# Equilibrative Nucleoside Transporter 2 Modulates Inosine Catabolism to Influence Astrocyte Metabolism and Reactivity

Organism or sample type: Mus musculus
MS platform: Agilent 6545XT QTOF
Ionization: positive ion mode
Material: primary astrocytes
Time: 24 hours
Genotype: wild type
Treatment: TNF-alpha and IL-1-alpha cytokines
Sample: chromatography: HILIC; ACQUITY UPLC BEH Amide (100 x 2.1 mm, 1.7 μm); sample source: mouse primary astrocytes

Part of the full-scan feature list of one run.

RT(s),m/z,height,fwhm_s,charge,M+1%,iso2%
339,182.081,4.1e2,10,-,-,-
339,310.827,3.4e2,5,-,-,-
339,107.086,3.3e2,11,-,-,-
340,93.070,8.0e2,54,-,-,-
340,99.044,6.6e2,12,-,-,-
340,91.054,5.3e2,12,-,-,-
340,109.064,4.6e2,11,-,-,-
340,750.145,3.8e2,2,-,-,-
340,212.851,3.8e2,5,-,-,-
340,139.075,3.1e2,5,-,-,-
340,427.094,1.1e3,3,-,-,-
340,291.129,7.7e2,2,-,-,-
340,766.121,6.7e2,2,-,-,-
340,101.060,4.7e2,13,-,-,-
340,86.060,4.7e2,12,-,-,-
340,121.101,4.5e2,12,-,-,-
340,78.985,4.2e2,10,-,-,-
340,142.947,3.5e2,5,-,-,-
340,152.070,2.9e2,3,-,-,-
341,111.080,6.7e2,4,-,-,-
341,84.045,6.3e2,10,-,-,-
341,113.060,5.1e2,15,-,-,-
341,122.081,3.6e2,5,-,-,-
341,180.904,2.9e2,3,-,-,-
341,138.066,4.7e2,15,-,-,-
341,158.921,4.4e2,7,-,-,-
341,79.054,3.3e2,8,-,-,-
341,128.070,2.9e2,8,-,-,-
342,196.877,4.5e2,6,-,-,-
342,127.075,4.4e2,9,-,-,-
342,748.295,3.8e2,2,-,-,-
343,342.016,9.0e2,4,-,-,-
343,396.199,7.3e2,7,-,-,-
343,366.052,8.6e2,6,-,-,-
344,56.049,8.6e2,5,-,-,-
344,224.027,8.1e2,7,-,-,-
344,140.126,4.6e2,4,-,-,-
344,158.951,4.5e2,13,-,-,-
345,405.094,1.2e3,5,-,-,-
345,341.987,1.1e3,7,-,-,-
345,244.039,7.9e2,7,-,-,-
345,162.955,5.9e2,6,-,-,-
345,451.141,9.4e2,5,-,-,-
345,357.961,6.6e2,8,-,-,-
346,389.120,1.3e3,5,-,-,-
346,469.152,4.9e2,4,-,-,-
346,326.012,4.7e2,8,-,-,-
347,304.096,7.7e2,9,-,-,-
349,210.196,3.8e2,5,-,-,-
349,109.076,3.0e2,6,-,-,-
350,726.149,1.3e3,3,-,-,-
350,338.075,1.2e3,3,-,-,-
350,103.086,3.7e2,5,-,-,-
350,100.075,3.5e2,15,-,-,-
350,290.145,3.3e2,3,-,-,-
350,132.076,2.8e2,4,-,-,-
351,743.084,6.3e2,6,3,129,-
351,112.112,5.6e2,6,-,-,-
351,196.877,6.2e2,6,-,-,-
351,174.896,6.0e2,6,-,-,-
351,212.851,4.4e2,5,-,-,-
351,180.904,4.1e2,4,-,-,-
351,122.081,3.7e2,5,-,-,-
351,375.097,3.1e2,3,-,-,-
352,116.071,5.5e2,4,-,-,-
352,130.159,3.5e2,6,-,-,-
353,127.004,3.5e2,2,-,-,-
354,360.032,6.9e2,3,-,-,-
354,1014.994,1.0e3,4,-,-,-
354,182.081,4.6e2,22,-,-,-
354,130.050,2.9e2,2,-,-,-
355,583.912,7.8e2,8,-,-,-
355,1052.949,4.0e2,3,-,-,-
355,551.964,6.0e2,8,-,-,-
355,82.998,5.8e2,8,-,-,-
355,55.054,3.9e2,13,-,-,-
355,183.101,2.7e2,6,-,-,-
356,258.110,1.1e3,7,-,-,-
356,337.141,2.7e2,3,-,-,-
356,665.911,3.1e2,4,-,-,-
358,109.051,4.4e2,9,-,-,-
358,124.086,3.4e2,4,-,-,-
359,139.050,3.9e2,16,-,-,-
359,79.054,3.7e2,30,-,-,-
359,107.086,3.1e2,9,-,-,-
360,155.070,3.4e2,4,-,-,-
360,129.102,2.6e2,5,-,-,-
361,176.875,3.2e2,8,-,-,-
361,223.976,6.2e2,22,-,-,-
361,121.101,4.8e2,123,-,-,-
361,174.896,3.8e2,9,-,-,-
362,438.115,6.4e2,3,-,-,-
362,109.076,3.7e2,14,-,-,-
362,153.091,3.7e2,14,-,-,-
362,429.238,3.3e2,13,-,-,-
362,122.097,2.9e2,4,-,-,-
362,132.076,4.2e2,12,-,-,-
363,152.057,6.1e2,4,-,-,-
363,481.985,5.5e2,3,-,-,-
363,466.012,3.6e2,3,-,-,-
363,130.159,3.5e2,13,-,-,-
363,121.064,3.1e2,10,-,-,-
363,735.113,5.6e2,2,-,-,-
363,200.094,3.6e2,9,-,-,-
363,123.055,3.2e2,3,-,-,-
364,734.865,5.5e2,2,-,-,-
364,979.479,5.5e2,2,3,95,-
364,124.086,3.3e2,3,-,-,-
364,108.080,3.1e2,6,-,-,-
364,165.054,3.0e2,3,-,-,-
364,234.832,2.6e2,6,-,-,-
365,110.071,8.7e2,14,-,-,-
365,196.877,6.2e2,9,-,-,-
366,345.129,2.5e2,3,-,-,-
366,180.904,4.6e2,10,-,-,-
366,115.086,3.8e2,5,-,-,-
367,160.901,6.0e2,9,-,-,-
367,203.222,4.2e2,2,-,-,-
367,96.080,9.9e2,102,-,-,-
367,98.060,4.9e2,7,-,-,-
367,101.060,4.8e2,120,-,-,-
367,125.071,3.9e2,13,-,-,-
368,70.065,1.3e3,6,-,-,-
368,114.103,6.9e2,4,-,-,-
368,210.196,4.4e2,34,-,-,-
368,556.136,7.1e2,2,-,-,-
368,128.070,4.0e2,44,-,-,-
368,131.128,3.9e2,4,-,-,-
369,115.076,4.3e2,26,-,-,-
369,112.088,4.2e2,5,-,-,-
369,98.983,9.2e2,4,-,-,-
369,114.066,5.1e2,4,-,-,-
369,522.929,4.8e2,6,-,-,-
370,130.050,6.1e2,6,-,-,-
370,484.114,5.1e2,4,-,-,-
370,506.955,4.4e2,4,-,-,-
371,744.079,1.1e3,3,-,-,-
371,186.078,3.8e2,3,-,-,-
371,624.650,3.4e2,2,-,-,-
371,307.083,7.4e2,5,-,-,-
371,669.076,5.6e2,4,-,-,-
371,935.968,5.1e2,3,2,113,-
371,123.117,3.4e2,9,-,-,-
372,258.110,8.0e2,6,-,-,-
372,689.068,4.4e2,5,-,-,-
372,673.094,9.9e2,6,-,-,-
372,84.045,8.0e2,7,-,-,-
372,657.120,4.9e2,6,-,-,-
372,446.134,3.5e2,7,-,-,-
372,711.050,2.8e2,3,-,-,-
373,375.097,7.8e2,10,-,-,-
373,155.070,3.7e2,11,-,-,-
373,144.113,4.2e2,4,-,-,-
373,100.075,4.2e2,6,-,-,-
374,156.149,5.2e2,95,-,-,-
374,108.080,4.7e2,5,-,-,-
374,463.317,2.9e2,6,-,-,-
374,132.076,4.4e2,41,-,-,-
374,123.055,3.4e2,15,-,-,-
374,359.123,3.4e2,6,-,-,-
374,183.102,2.7e2,5,-,-,-
375,105.954,4.8e2,19,-,-,-
375,90.935,4.5e2,20,-,-,-
375,153.091,4.0e2,26,-,-,-
376,103.955,1.2e3,51,-,-,-
376,152.070,3.6e2,7,-,-,-
377,119.035,3.3e2,5,-,-,-
377,121.064,3.2e2,2,-,-,-
378,111.044,3.6e2,4,-,-,-
378,183.101,2.5e2,3,-,-,-
378,143.154,6.8e2,86,-,-,-
378,212.851,3.2e2,13,-,-,-
380,129.101,3.4e2,7,-,-,-
380,107.086,3.0e2,5,-,-,-
380,174.896,2.2e2,2,-,-,-
380,137.097,3.9e2,13,-,-,-
381,111.080,5.6e2,54,-,-,-
381,125.071,3.4e2,9,-,-,-
381,505.971,5.4e2,5,-,-,-
381,182.081,2.6e2,2,-,-,-
382,521.945,4.9e2,5,-,-,-
382,543.927,3.3e2,2,-,-,-
382,429.238,3.4e2,14,-,-,-
383,629.242,6.3e2,5,-,-,-
383,251.981,3.6e2,11,-,-,-
383,218.859,3.3e2,26,-,-,-
385,301.151,6.2e2,7,-,-,-
385,234.832,2.7e2,6,-,-,-
386,196.877,5.7e2,41,-,-,-
386,250.986,3.2e2,6,-,-,-
387,153.138,6.1e2,99,-,-,-
387,112.076,3.0e2,3,-,-,-
388,147.113,8.6e2,8,-,-,-
388,127.074,3.5e2,9,-,-,-
389,561.951,9.4e2,5,-,-,-
389,583.932,5.5e2,7,-,-,-
389,545.977,1.0e3,5,-,-,-
389,413.212,9.9e2,6,-,-,-
389,115.076,4.7e2,245,-,-,-
389,165.054,3.0e2,8,-,-,-
389,183.101,2.9e2,3,-,-,-
390,84.045,3.7e2,5,-,-,-
390,85.065,2.9e2,2,-,-,-
390,182.079,5.6e2,18,-,-,-
391,246.155,8.0e2,6,-,-,-
391,463.315,3.0e2,5,-,-,-
391,82.065,1.1e3,192,-,-,-
392,125.071,3.4e2,16,-,-,-
393,139.075,3.8e2,6,-,-,-
393,123.055,3.5e2,3,-,-,-
393,140.056,4.3e2,8,-,-,-
393,437.302,2.7e2,4,-,-,-
394,144.138,3.9e2,6,-,-,-
394,429.239,3.4e2,13,-,-,-
394,251.981,2.7e2,2,-,-,-
395,91.054,5.0e2,215,-,-,-
395,109.064,4.0e2,9,-,-,-
396,198.196,1.2e3,86,-,-,-
396,320.218,7.4e2,11,-,-,-
397,113.046,5.2e2,20,-,-,-
397,109.101,4.6e2,131,-,-,-
397,250.987,2.9e2,9,-,-,-
397,171.149,1.2e3,7,-,-,-
398,139.050,4.1e2,18,-,-,-
398,246.181,3.3e2,6,-,-,-
398,137.098,2.9e2,7,-,-,-
398,176.123,4.0e2,7,-,-,-
399,100.075,8.7e2,7,-,-,-
399,153.091,2.8e2,7,-,-,-
399,56.049,2.7e2,4,-,-,-
399,112.062,3.6e2,4,-,-,-
400,176.875,5.9e2,62,-,-,-
400,99.044,5.2e2,245,-,-,-
402,180.904,5.2e2,63,-,-,-
402,130.159,4.0e2,80,-,-,-
403,246.181,3.6e2,5,-,-,-
403,122.096,2.8e2,3,-,-,-
403,147.113,5.4e2,6,-,-,-
403,128.070,3.8e2,29,-,-,-
405,165.054,2.8e2,5,-,-,-
405,107.086,2.7e2,6,-,-,-
406,129.101,5.9e2,10,-,-,-
406,108.080,4.4e2,34,-,-,-
406,105.954,4.1e2,45,-,-,-
406,137.097,3.6e2,7,-,-,-
406,251.981,3.1e2,9,-,-,-
406,153.091,2.6e2,3,-,-,-
406,139.075,3.8e2,25,-,-,-
406,123.054,3.5e2,9,-,-,-
407,203.222,1.3e3,63,-,-,-
407,140.126,4.8e2,94,-,-,-
408,110.096,1.0e3,96,-,-,-
409,90.110,3.9e2,53,-,-,-
409,250.987,2.7e2,5,-,-,-
409,434.260,5.9e2,10,2,67,-
409,111.080,4.1e2,8,-,-,-
410,121.064,3.1e2,3,-,-,-
411,159.168,1.1e3,81,-,-,-
411,113.115,3.7e2,32,-,-,-
411,125.071,2.9e2,8,-,-,-
412,55.054,5.3e2,79,-,-,-
412,56.049,3.0e2,9,-,-,-
412,157.169,2.9e2,3,-,-,-
413,437.097,3.2e2,4,-,-,-
413,146.107,4.0e2,4,-,-,-
414,202.179,5.1e2,208,-,-,-
415,153.091,3.4e2,4,-,-,-
415,132.076,2.8e2,7,-,-,-
415,310.187,4.2e2,7,-,-,-
415,155.069,3.5e2,12,-,-,-
416,325.159,5.0e2,6,-,-,-
416,147.169,4.6e2,62,-,-,-
417,172.181,5.0e2,111,-,-,-
417,528.249,3.6e2,6,-,-,-
417,108.080,3.3e2,6,-,-,-
417,250.986,3.3e2,8,-,-,-
417,123.055,3.1e2,2,-,-,-
419,143.089,3.3e2,7,-,-,-
419,117.102,1.1e3,6,-,-,-
419,142.142,5.6e2,88,-,-,-
420,100.075,1.3e3,6,-,-,-
420,160.901,1.3e3,135,-,-,-
420,130.142,6.8e2,64,-,-,-
420,187.144,5.4e2,10,-,-,-
420,218.185,2.4e2,2,-,-,-
421,231.189,7.1e2,9,-,-,-
422,725.002,3.8e2,2,-,-,-
423,213.207,2.8e2,9,-,-,-
424,199.132,3.1e2,6,-,-,-
425,263.170,5.7e2,21,-,-,-
425,137.096,2.8e2,2,-,-,-
425,429.239,2.6e2,4,-,-,-
426,116.071,3.3e2,7,-,-,-
426,790.064,5.0e2,12,-,-,-
427,244.147,5.8e2,23,-,-,-
427,152.070,4.0e2,15,-,-,-
427,291.184,5.3e2,27,-,-,-
427,789.975,3.1e2,4,-,-,-
427,112.076,2.7e2,3,-,-,-
428,127.075,3.2e2,7,-,-,-
429,262.176,1.4e3,25,-,-,-
429,399.346,4.3e2,138,-,-,-
429,139.050,4.3e2,52,-,-,-
429,227.186,3.8e2,19,-,-,-
429,196.877,3.8e2,11,-,-,-
430,132.076,3.0e2,13,-,-,-
431,726.220,5.4e2,5,-,-,-
431,113.115,3.3e2,19,-,-,-
431,142.031,6.0e2,21,-,-,-
431,230.131,3.9e2,16,-,-,-
431,116.071,3.2e2,8,-,-,-
432,726.507,6.8e2,4,-,-,-
432,726.649,6.2e2,3,-,-,-
432,299.189,5.0e2,13,-,-,-
432,847.088,3.5e2,2,3,150,-
432,726.364,6.7e2,5,-,-,-
433,103.086,4.9e2,85,-,-,-
433,789.974,3.8e2,6,-,-,-
433,790.156,3.7e2,7,-,-,-
433,122.096,3.3e2,13,-,-,-
433,212.094,3.1e2,10,-,-,-
433,847.255,5.5e2,3,-,-,-
433,158.118,3.6e2,7,-,-,-
434,250.986,3.4e2,9,-,-,-
435,137.097,2.9e2,3,-,-,-
435,239.113,5.7e2,12,-,-,-
435,79.054,3.9e2,8,-,-,-
436,780.974,2.8e2,4,-,-,-
439,250.986,3.3e2,17,-,-,-
439,165.054,2.9e2,9,-,-,-
441,212.094,3.1e2,6,-,-,-
441,132.076,3.0e2,8,-,-,-
441,130.086,3.0e2,5,-,-,-
441,251.981,2.8e2,4,-,-,-
441,111.080,4.9e2,9,-,-,-
441,437.096,3.4e2,35,-,-,-
443,359.122,3.3e2,7,-,-,-
444,84.045,3.0e2,5,-,-,-
444,125.071,2.6e2,3,-,-,-
444,109.076,4.6e2,80,-,-,-
444,152.070,2.6e2,3,-,-,-
445,127.075,3.2e2,20,-,-,-
446,706.081,8.6e2,4,-,-,-
446,705.937,7.1e2,4,-,-,-
446,617.822,6.3e2,4,-,-,-
446,90.110,3.8e2,7,-,-,-
446,218.185,3.4e2,17,-,-,-
447,617.948,1.2e3,3,-,-,-
447,618.073,9.7e2,3,-,-,-
447,706.367,8.4e2,4,-,-,-
447,823.594,8.0e2,3,3,77,-
447,618.198,6.9e2,4,-,-,-
447,988.311,6.9e2,3,-,-,-
447,988.511,6.2e2,3,-,-,-
447,122.096,2.6e2,6,-,-,-
447,104.071,9.6e2,30,-,-,-
447,987.910,4.8e2,3,-,-,-
447,155.069,3.2e2,21,-,-,-
448,706.225,9.7e2,4,-,-,-
448,988.110,7.3e2,4,-,-,-
448,823.426,7.1e2,3,3,123,-
449,706.513,4.5e2,4,-,-,-
449,100.076,3.3e2,9,-,-,-
450,79.054,2.9e2,2,-,-,-
450,180.904,2.6e2,4,-,-,-
451,251.982,2.8e2,6,-,-,-
452,125.071,2.9e2,8,-,-,-
452,299.207,4.0e2,8,-,-,-
454,218.185,3.2e2,3,-,-,-
454,155.070,2.8e2,2,-,-,-
454,375.097,4.7e2,64,-,-,-
455,180.998,2.8e2,2,-,-,-
456,715.356,1.3e3,3,1,40,-
456,715.642,1.2e3,4,-,-,-
456,621.945,6.8e2,3,-,-,-
456,81.913,5.7e2,322,-,-,-
456,724.789,5.6e2,3,-,-,-
456,137.097,2.7e2,5,-,-,-
456,624.066,1.4e3,5,-,-,-
456,715.498,1.3e3,4,1,39,-
456,624.192,1.2e3,5,-,-,-
456,1005.690,1.2e3,3,-,-,-
456,841.081,1.1e3,3,3,76,-
456,720.929,1.0e3,3,-,-,-
456,736.070,9.0e2,3,-,-,-
456,858.244,9.0e2,3,3,135,-
456,624.317,8.7e2,5,-,-,-
456,736.213,8.6e2,2,-,-,-
456,1005.893,8.6e2,3,-,-,-
456,832.419,8.5e2,3,-,-,-
456,1029.892,8.4e2,3,-,-,-
456,835.081,8.3e2,2,3,80,-
456,715.786,8.2e2,3,-,-,-
456,1000.693,7.9e2,3,-,-,-
456,1030.292,7.8e2,3,-,-,-
456,713.647,6.7e2,4,-,-,-
456,1006.093,6.4e2,3,-,-,-
456,838.078,6.4e2,3,2,56,-
456,736.356,5.8e2,3,-,-,-
456,858.079,5.7e2,2,3,230,-
